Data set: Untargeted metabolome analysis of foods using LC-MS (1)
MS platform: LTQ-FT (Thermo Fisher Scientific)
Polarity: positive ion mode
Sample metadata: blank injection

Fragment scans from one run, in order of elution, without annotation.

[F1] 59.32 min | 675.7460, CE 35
MZ	I(rel)
190.139	36
339.261	8
347.169	13
621.598	22
657.401	12
658.744	21
666.430	100
667.049	62

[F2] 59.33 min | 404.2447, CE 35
MZ	I(rel)
193.199	8
287.354	4
316.273	6
319.143	5
335.200	7
337.348	50
341.361	15
351.188	16
355.183	100
358.998	5
369.245	75
373.209	13
386.070	28
387.053	13

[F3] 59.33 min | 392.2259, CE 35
MZ	I(rel)
149.005	84
150.068	40
164.135	22
168.062	31
169.014	43
174.936	18
188.887	20
192.851	14
255.107	16
259.964	14
260.860	17
279.060	100
279.929	86
292.263	17
293.138	19
309.068	35
329.224	28
342.405	28
343.024	33
350.934	22
356.894	33
375.331	30

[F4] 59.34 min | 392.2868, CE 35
MZ	I(rel)
140.902	21
149.029	83
149.913	42
156.921	12
161.069	11
166.802	41
167.953	46
183.001	14
211.245	18
217.116	25
224.938	21
279.021	32
280.038	100
326.895	12
329.117	36
342.254	13
342.998	40
356.995	61
361.261	39
369.944	38
373.968	73
375.180	62

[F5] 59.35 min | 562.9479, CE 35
MZ	I(rel)
187.966	21
247.010	21
393.308	80
395.143	37
438.950	8
444.999	21
453.188	36
468.460	33
481.259	12
493.463	51
501.519	22
505.081	16
509.960	53
513.348	16
516.381	15
519.879	11
525.769	39
526.952	100
540.209	47
544.239	71
545.066	90
548.224	14

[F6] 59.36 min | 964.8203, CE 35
MZ	I(rel)
294.807	100
875.249	24
905.177	67

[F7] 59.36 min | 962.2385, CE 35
MZ	I(rel)
839.751	100
893.481	91

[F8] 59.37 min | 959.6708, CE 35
MZ	I(rel)
792.550	33
860.270	82
902.500	22
904.779	34
910.410	84
917.316	18
922.075	21
941.886	100

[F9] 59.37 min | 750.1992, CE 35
MZ	I(rel)
308.152	72
495.921	11
566.006	12
635.553	20
642.207	11
659.725	17
717.740	8
730.149	30
731.963	58
740.947	81
744.773	100

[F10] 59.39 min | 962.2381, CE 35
MZ	I(rel)
372.662	42
501.031	42
643.625	14
645.088	20
659.171	39
804.277	19
847.748	35
884.042	100
923.370	47
941.615	60

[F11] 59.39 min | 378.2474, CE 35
MZ	I(rel)
216.748	10
235.201	6
273.136	6
288.942	5
291.220	8
322.043	7
342.357	8
343.245	11
360.025	11
361.063	100
365.810	5

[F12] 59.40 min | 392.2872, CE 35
MZ	I(rel)
141.152	15
149.073	52
149.924	50
159.117	33
167.847	30
174.936	15
212.246	11
217.058	12
222.842	8
232.084	6
260.092	26
268.851	38
279.160	91
280.015	100
288.836	7
299.053	47
343.255	47
356.186	5
357.211	64
367.672	6
374.029	35
375.384	11

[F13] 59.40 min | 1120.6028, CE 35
MZ	I(rel)
746.409	41
888.117	20
990.353	13
1091.940	100
1102.067	35
1112.056	100

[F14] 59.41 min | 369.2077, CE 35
MZ	I(rel)
183.134	5
235.266	4
280.019	4
327.265	21
328.108	5
351.265	100

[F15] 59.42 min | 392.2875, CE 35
MZ	I(rel)
117.036	17
149.072	55
150.118	38
155.044	9
166.900	17
254.222	21
258.298	30
268.771	17
278.877	82
279.858	60
309.134	10
334.081	16
339.044	9
342.180	17
343.355	14
349.215	9
356.997	14
363.871	36
374.450	100
375.344	18
378.414	9
383.312	12

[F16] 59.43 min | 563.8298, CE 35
MZ	I(rel)
219.939	24
264.161	12
281.257	5
386.173	6
401.263	9
446.511	8
490.913	18
504.659	24
517.690	14
518.437	7
522.862	18
526.189	49
527.305	11
531.313	42
534.489	11
537.687	15
545.393	74
554.343	100

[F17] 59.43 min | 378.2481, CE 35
MZ	I(rel)
106.938	14
116.941	29
238.187	69
288.329	72
311.346	37
325.344	38
360.935	100

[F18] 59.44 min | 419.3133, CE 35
MZ	I(rel)
149.076	7
184.920	9
271.017	11
274.744	100
321.174	39
328.782	18
338.203	25
352.176	87
356.729	6
359.435	23
370.244	64
373.413	36
377.962	10
381.054	27
387.239	8
388.105	23
401.204	21
402.669	44

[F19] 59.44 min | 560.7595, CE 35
MZ	I(rel)
176.953	25
255.897	47
267.166	29
281.075	49
310.833	70
313.018	22
325.120	24
347.115	20
354.083	23
397.201	36
399.447	18
439.180	48
449.881	29
464.921	23
481.038	29
506.520	45
510.706	55
514.413	19
529.192	100
537.812	69
542.216	94
542.953	33

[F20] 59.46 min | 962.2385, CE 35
MZ	I(rel)
644.597	100
677.822	43

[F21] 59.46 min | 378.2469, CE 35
MZ	I(rel)
135.102	13
163.196	9
165.128	13
172.978	11
184.070	11
191.095	17
192.940	11
210.909	10
217.145	26
229.125	23
237.191	9
238.929	13
289.106	23
291.808	11
314.281	13
317.915	31
335.048	27
336.852	19
342.917	50
360.279	95
361.138	100
369.804	9

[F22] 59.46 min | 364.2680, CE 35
MZ	I(rel)
114.915	8
136.118	7
139.005	8
151.128	17
166.990	10
168.967	9
211.220	9
219.271	13
240.147	8
241.161	13
265.162	14
304.298	12
310.362	28
310.986	10
315.111	74
320.142	7
328.328	29
333.226	11
335.211	16
346.340	100
347.268	33
349.225	11

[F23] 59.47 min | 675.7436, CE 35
MZ	I(rel)
561.258	85
578.891	20
614.095	100
629.838	38
638.309	21
640.637	89
657.191	68
658.437	27
666.291	50

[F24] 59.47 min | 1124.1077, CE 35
MZ	I(rel)
892.184	21
992.019	100
1045.443	81
1096.040	49
1124.114	85

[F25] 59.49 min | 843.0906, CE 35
MZ	I(rel)
237.780	100
289.799	20
361.360	52
717.599	71
776.276	25
801.062	22
807.031	22
825.672	33

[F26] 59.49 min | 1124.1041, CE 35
MZ	I(rel)
713.135	100

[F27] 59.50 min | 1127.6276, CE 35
MZ	I(rel)
512.118	21
1108.832	20
1110.510	100

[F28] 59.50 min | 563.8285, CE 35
MZ	I(rel)
270.924	18
278.747	59
316.089	19
400.189	40
413.106	33
422.008	29
423.284	55
437.946	41
447.267	44
451.749	30
466.900	35
489.364	11
504.085	43
519.281	33
521.191	34
523.083	23
528.103	26
529.387	14
532.793	37
545.149	100
546.813	33
556.917	51

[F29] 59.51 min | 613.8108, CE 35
MZ	I(rel)
242.143	17
358.310	18
377.072	11
396.453	29
419.849	51
457.417	14
483.541	35
493.313	44
498.461	40
538.268	17
545.994	50
555.210	19
567.485	100
594.833	53
595.515	22

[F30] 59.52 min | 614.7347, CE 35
MZ	I(rel)
268.017	84
372.044	74
454.285	8
510.073	24
552.095	100
568.190	81
573.845	68
584.388	28
596.970	15

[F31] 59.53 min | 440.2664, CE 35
MZ	I(rel)
173.061	56
189.166	36
241.106	39
261.237	7
279.189	32
311.143	46
325.930	35
378.199	11
398.887	66
403.327	10
404.114	40
405.196	24
409.357	77
422.103	100
423.254	38
426.371	22

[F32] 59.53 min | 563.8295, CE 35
MZ	I(rel)
285.309	35
331.220	21
369.272	53
401.048	51
403.012	12
418.715	19
426.447	41
451.241	72
453.828	17
505.354	79
517.220	57
522.225	43
523.220	17
536.383	13
545.504	86
546.454	100
561.888	95

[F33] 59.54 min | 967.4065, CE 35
MZ	I(rel)
830.928	100
854.648	19
950.890	20

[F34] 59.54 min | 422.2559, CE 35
MZ	I(rel)
159.111	31
205.180	13
223.231	24
257.150	92
262.889	19
275.237	6
282.748	27
298.990	25
301.090	35
321.393	73
337.022	41
351.231	18
355.385	85
373.166	8
383.044	8
387.254	24
400.035	8
404.268	100
405.300	70
412.913	33

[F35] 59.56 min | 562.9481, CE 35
MZ	I(rel)
262.953	12
283.268	13
309.305	19
329.105	11
338.408	21
351.230	11
352.258	37
405.076	16
437.277	62
467.097	16
471.199	21
475.300	22
502.040	16
518.356	30
522.039	6
526.408	12
527.078	9
544.285	6
545.093	100

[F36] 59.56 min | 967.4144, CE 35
MZ	I(rel)
258.231	64
573.984	100
861.392	60

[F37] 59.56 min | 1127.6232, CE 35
MZ	I(rel)
933.619	92
995.907	100

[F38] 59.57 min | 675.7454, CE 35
MZ	I(rel)
399.080	22
407.125	95
415.229	35
435.068	64
478.136	57
502.979	15
565.191	18
579.129	68
585.305	40
599.419	67
604.757	91
610.988	13
633.791	67
639.425	29
640.786	15
650.090	25
657.151	100
658.102	42

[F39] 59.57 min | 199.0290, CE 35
MZ	I(rel)
69.013	17
80.891	11
85.017	5
95.093	15
96.937	13
98.058	7
99.065	5
100.123	12
107.130	13
111.073	5
121.114	14
123.074	7
125.107	9
126.054	7
134.991	6
138.166	12
139.137	17
153.067	5
154.128	5
156.192	5
157.929	48
181.157	100

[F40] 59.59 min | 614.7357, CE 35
MZ	I(rel)
355.346	27
357.725	17
379.215	30
381.872	18
421.451	26
428.187	26
437.339	34
520.899	66
527.024	100
536.714	82
543.447	29
568.053	13
571.115	19
596.255	28
597.276	30
612.056	24

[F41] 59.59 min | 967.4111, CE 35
MZ	I(rel)
342.099	100
638.772	22
830.511	20
896.360	9
949.477	62

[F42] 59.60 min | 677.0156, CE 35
MZ	I(rel)
255.184	55
334.663	23
473.185	15
543.269	100
583.007	19
586.243	75
624.186	96
657.438	19

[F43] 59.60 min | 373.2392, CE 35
MZ	I(rel)
243.071	62
259.082	6
297.282	8
300.224	8
310.079	24
329.218	8
332.043	43
337.157	16
342.346	28
353.247	9
355.300	100
357.444	36

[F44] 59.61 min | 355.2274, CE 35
MZ	I(rel)
188.876	4
295.340	9
313.842	51
337.212	100

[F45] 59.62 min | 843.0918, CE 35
MZ	I(rel)
230.740	9
613.110	16
641.289	9
696.307	26
733.852	19
774.346	44
820.640	54
823.112	100

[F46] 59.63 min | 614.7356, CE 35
MZ	I(rel)
266.865	11
271.074	24
305.129	15
354.331	28
410.900	96
416.047	44
431.390	23
468.962	78
482.719	52
488.918	18
499.060	16
500.040	11
535.311	100
548.873	24
555.578	36
569.252	19
578.172	26
578.818	38
591.915	27
596.721	82
597.538	51

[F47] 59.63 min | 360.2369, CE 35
MZ	I(rel)
113.062	11
134.975	12
160.891	17
170.902	12
193.127	17
199.043	12
205.025	9
207.220	16
221.178	24
230.987	19
236.935	43
248.970	28
271.190	50
289.201	100
297.353	23
302.169	10
307.385	11
311.219	12
318.669	13
324.698	80
342.207	74
343.041	52

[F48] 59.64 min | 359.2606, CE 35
MZ	I(rel)
264.866	4
310.166	4
323.234	23
341.316	100

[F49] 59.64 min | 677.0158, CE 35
MZ	I(rel)
449.512	9
594.130	50
623.349	46
630.951	100
652.915	13
658.567	66
659.253	46

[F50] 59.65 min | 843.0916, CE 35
MZ	I(rel)
233.796	55
320.127	40
516.312	31
527.488	16
645.127	31
729.037	43
730.943	31
797.280	32
824.806	100

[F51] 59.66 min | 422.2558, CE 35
MZ	I(rel)
132.992	16
146.899	17
178.884	16
211.147	16
225.234	40
234.923	18
241.288	24
262.213	18
269.319	16
283.321	18
314.834	16
336.901	39
369.448	16
373.121	31
374.927	14
376.455	43
386.677	100
391.252	38
399.714	27
403.916	74
405.390	26
413.224	17

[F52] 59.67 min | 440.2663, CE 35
MZ	I(rel)
127.064	13
201.201	25
215.230	35
240.149	14
253.245	22
291.170	33
313.133	14
314.129	15
315.249	48
346.985	38
360.279	10
371.117	19
373.065	12
378.309	11
380.374	19
390.452	20
394.206	44
396.189	10
403.830	15
405.120	100
422.170	82
430.783	42

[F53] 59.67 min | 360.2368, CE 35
MZ	I(rel)
151.032	14
168.979	24
203.104	19
221.157	14
231.156	34
235.112	18
237.297	38
252.265	20
264.977	31
271.191	24
289.249	86
293.250	15
296.925	15
307.232	40
310.259	15
311.268	27
319.305	12
324.764	47
328.820	35
341.021	34
342.126	100
343.176	60

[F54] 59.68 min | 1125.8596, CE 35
MZ	I(rel)
987.929	19
1058.161	24
1091.055	100

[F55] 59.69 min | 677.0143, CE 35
MZ	I(rel)
322.120	14
632.812	100
636.393	75
660.144	49

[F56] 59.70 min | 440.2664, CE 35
MZ	I(rel)
146.970	15
213.265	18
215.151	15
235.179	19
239.112	10
249.007	15
258.764	8
267.221	23
281.103	13
297.153	20
317.323	13
347.426	22
350.232	10
373.241	26
380.340	41
394.977	15
399.201	47
405.178	23
413.023	11
422.164	100
423.342	32
432.234	15

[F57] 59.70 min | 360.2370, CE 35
MZ	I(rel)
163.041	10
173.033	11
187.070	10
209.063	11
215.158	37
225.159	23
229.034	8
233.074	13
236.995	16
241.261	23
253.032	10
255.106	8
263.276	31
270.935	27
289.288	42
296.679	8
307.365	11
311.260	21
324.711	86
333.347	9
342.268	100
342.870	28

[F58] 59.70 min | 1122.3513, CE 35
MZ	I(rel)
443.052	8
555.133	6
666.218	10
678.024	9
754.034	4
766.038	9
778.135	10
779.256	7
790.145	7
857.990	9
866.228	7
878.237	26
879.250	7
889.934	26
891.216	12
908.380	8
969.808	26
990.114	100
991.132	6
1076.788	5

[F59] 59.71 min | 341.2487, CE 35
MZ	I(rel)
203.018	5
247.239	7
255.181	6
269.139	6
305.245	6
323.297	100

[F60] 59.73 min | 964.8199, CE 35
MZ	I(rel)
506.515	16
723.382	32
897.583	96
907.013	34
913.935	100
925.971	48
945.571	31
947.598	39

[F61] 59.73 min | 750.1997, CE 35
MZ	I(rel)
373.204	50
459.182	76
594.097	28
608.005	39
651.520	40
714.162	46
741.771	100
742.612	57
745.635	49

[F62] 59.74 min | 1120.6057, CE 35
MZ	I(rel)
331.356	26
662.229	36
778.334	18
890.721	81
945.781	14
990.098	27
1085.021	33
1098.143	100

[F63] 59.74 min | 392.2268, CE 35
MZ	I(rel)
149.031	95
150.019	29
155.063	11
163.119	11
170.066	19
176.921	12
193.024	12
193.984	12
259.191	13
260.788	19
278.865	30
279.898	100
302.940	15
313.382	15
329.188	14
332.280	13
341.042	24
343.073	52
348.194	12
356.995	37
373.982	94
375.016	56
